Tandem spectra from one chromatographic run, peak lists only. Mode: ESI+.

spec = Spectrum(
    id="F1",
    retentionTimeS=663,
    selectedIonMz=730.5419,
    data=[(184.0716,18),(476.3043,1),(589.5535,13),(728.2419,1),(730.5383,100)]
)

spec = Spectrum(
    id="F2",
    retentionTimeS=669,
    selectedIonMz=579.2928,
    data=[(301.1407,100),(579.2934,20)]
)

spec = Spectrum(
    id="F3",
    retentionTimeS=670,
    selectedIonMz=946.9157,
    data=[(547.4731,28),(549.4875,15),(575.5045,58),(577.5199,8),(589.5200,8),(603.5367,23),(617.5536,4),(633.5848,3),(645.5810,8),(647.5980,84),(649.6147,15),(661.6151,9),(673.6140,30),(675.6298,100),(703.6544,7),(929.8522,8)]
)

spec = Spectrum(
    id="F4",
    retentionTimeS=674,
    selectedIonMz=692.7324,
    data=[(163.1467,4),(181.1515,4),(219.2121,17),(237.2192,18),(253.2814,5),(255.2319,66),(295.3334,4),(301.1397,45),(302.1489,23),(309.3614,5),(413.2643,76),(414.2702,100),(421.4774,23),(479.4789,3),(551.4954,19),(577.5174,25),(675.6865,10),(675.7112,16),(692.7294,87)]
)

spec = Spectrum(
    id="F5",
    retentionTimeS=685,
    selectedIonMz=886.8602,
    data=[(587.5755,15),(589.5917,45),(615.6078,19),(643.6381,3),(826.7181,2),(869.8425,6),(886.8564,100)]
)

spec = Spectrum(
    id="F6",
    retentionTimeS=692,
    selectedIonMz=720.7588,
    data=[(85.0999,5),(111.1193,3),(125.1252,3),(135.1196,4),(157.1190,2),(163.1466,6),(219.2057,5),(219.2154,4),(237.2217,21),(247.2426,8),(255.2309,41),(265.2501,18),(279.2713,5),(283.2634,54),(295.3427,4),(323.3737,4),(421.4743,13),(449.5052,34),(449.5327,8),(477.5421,3),(577.5073,9),(579.5258,67),(605.5441,12),(660.7140,3),(660.9496,6),(703.7268,32),(703.7586,8),(720.7523,100)]
)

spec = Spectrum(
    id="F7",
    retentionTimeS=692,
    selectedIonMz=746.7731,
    data=[(169.1170,3),(245.2304,6),(263.2365,13),(281.2478,10),(291.2706,7),(309.2843,6),(449.5081,7),(603.5383,7),(605.5466,100),(729.7635,9),(746.7722,82)]
)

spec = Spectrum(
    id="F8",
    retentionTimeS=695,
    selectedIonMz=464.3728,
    data=[(74.0978,73),(88.1124,5),(194.0908,3),(281.0525,3),(285.1656,3),(391.2853,9),(417.3159,6),(429.0938,7),(431.0803,8),(431.0949,14),(447.1194,4),(464.3708,100)]
)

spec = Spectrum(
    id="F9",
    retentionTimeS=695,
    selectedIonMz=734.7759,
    data=[(71.0857,3),(99.1143,2),(169.2031,2),(184.0731,25),(185.0760,4),(185.1546,3),(197.2307,3),(219.2104,7),(237.2227,11),(239.2709,2),(255.2294,21),(267.3047,3),(283.2672,7),(295.3341,3),(435.4928,5),(463.5016,4),(463.5254,17),(491.4112,3),(549.4969,5),(593.5588,7),(593.5922,4),(609.2502,16),(657.3895,2),(669.3784,2),(717.6089,3),(717.7372,9),(717.7934,4),(734.7764,100)]
)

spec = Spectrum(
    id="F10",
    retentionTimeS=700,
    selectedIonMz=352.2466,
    data=[(74.0978,100),(352.2457,43)]
)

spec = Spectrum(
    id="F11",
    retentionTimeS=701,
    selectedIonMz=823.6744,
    data=[(524.4705,1),(547.4734,1),(549.4852,14),(550.4887,30),(551.4984,6),(552.5029,10),(569.4484,1),(578.5278,2),(823.6825,100)]
)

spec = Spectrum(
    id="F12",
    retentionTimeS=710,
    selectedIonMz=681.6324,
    data=[(149.1328,2),(163.1473,2),(203.1756,2),(495.2642,2),(495.2840,2),(496.2719,4),(552.3301,11),(608.3951,10),(663.4640,3),(664.4592,51),(681.6315,100)]
)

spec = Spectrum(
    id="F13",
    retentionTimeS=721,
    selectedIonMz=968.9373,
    data=[(669.6542,25),(671.6697,25),(697.6982,1),(883.7686,2),(951.9246,10),(952.0137,1),(968.9341,100)]
)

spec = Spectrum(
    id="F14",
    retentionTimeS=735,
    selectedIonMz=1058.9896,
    data=[(547.4698,10),(575.5023,57),(577.5182,7),(603.5346,7),(605.5510,4),(633.5810,7),(729.6807,7),(757.6999,6),(759.7151,100),(761.7404,4),(785.7372,13),(787.7475,98),(1024.0165,9),(1042.0187,16)]
)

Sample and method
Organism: Aedes albopictus
Treatment: short day photoperiod (8h light:16h dark), diapause
Time: 11 days post-oviposition
Material: eggs
Method: QTOF positive mode
Title: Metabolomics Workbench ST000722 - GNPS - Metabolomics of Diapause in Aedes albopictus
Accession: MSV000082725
